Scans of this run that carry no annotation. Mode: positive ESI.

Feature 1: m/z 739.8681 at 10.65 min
164.952 (16), 226.995 (15), 240.296 (12), 431.002 (13), 483.393 (32), 497.407 (24), 670.511 (17), 703.611 (13), 736.687 (34), 737.705 (100)

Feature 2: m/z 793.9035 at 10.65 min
226.996 (55), 243.137 (34), 320.937 (44), 359.169 (31), 491.357 (31), 497.415 (100), 660.621 (41), 790.677 (34), 791.693 (76), 791.761 (39)

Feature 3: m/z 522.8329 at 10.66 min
184.933 (61), 252.819 (61), 256.309 (75), 264.326 (68), 297.159 (67), 329.244 (77), 388.927 (89), 508.608 (91), 520.567 (75), 520.692 (100)

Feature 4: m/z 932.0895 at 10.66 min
227.000 (58), 260.188 (50), 375.253 (51), 413.349 (62), 494.668 (76), 508.657 (52), 659.485 (80), 660.614 (48), 679.479 (62), 793.707 (100)

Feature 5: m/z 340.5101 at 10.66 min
109.082 (53), 170.184 (50), 184.922 (60), 208.086 (54), 253.773 (49), 271.046 (59), 273.233 (49), 296.357 (65), 321.380 (54), 338.418 (100)

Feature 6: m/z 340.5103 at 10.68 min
123.939 (29), 128.111 (32), 159.081 (34), 177.116 (33), 178.163 (29), 209.849 (29), 225.079 (37), 273.170 (35), 322.338 (32), 338.342 (100)

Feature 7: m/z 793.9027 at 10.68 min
158.958 (26), 184.079 (27), 491.260 (38), 497.307 (100), 498.316 (36), 537.301 (42), 538.303 (30), 790.511 (43), 791.044 (35), 791.531 (43)

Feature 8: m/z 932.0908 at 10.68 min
149.132 (56), 226.956 (56), 232.914 (56), 258.225 (57), 300.886 (57), 467.542 (60), 659.392 (70), 793.551 (100), 825.046 (62), 929.699 (68)

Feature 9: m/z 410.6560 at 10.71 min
189.018 (78), 190.019 (78), 223.095 (71), 276.055 (72), 291.990 (64), 301.139 (100), 314.177 (78), 369.799 (98), 371.155 (81), 408.346 (67)

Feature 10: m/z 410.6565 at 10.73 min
168.045 (61), 179.181 (66), 189.016 (74), 218.980 (54), 273.146 (65), 284.133 (55), 292.931 (58), 359.237 (70), 371.158 (100), 377.386 (57)

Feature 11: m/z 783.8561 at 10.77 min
158.962 (83), 205.082 (40), 382.311 (40), 471.422 (38), 648.826 (45), 701.191 (38), 779.570 (39), 780.560 (100), 781.365 (67), 781.619 (51)

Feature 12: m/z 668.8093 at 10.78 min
226.951 (92), 350.224 (55), 566.296 (54), 588.367 (55), 635.499 (51), 665.478 (66), 665.535 (82), 666.428 (100), 666.525 (89), 666.622 (57)

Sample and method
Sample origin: Cyanobacteria
MS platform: maXis
Preparation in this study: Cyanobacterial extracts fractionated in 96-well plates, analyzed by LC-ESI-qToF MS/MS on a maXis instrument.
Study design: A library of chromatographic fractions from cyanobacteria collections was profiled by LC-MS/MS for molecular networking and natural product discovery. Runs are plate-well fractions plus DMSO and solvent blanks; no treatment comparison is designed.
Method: LC-ESI-qToF MS/MS, maXis
Title: Cyanobacteria
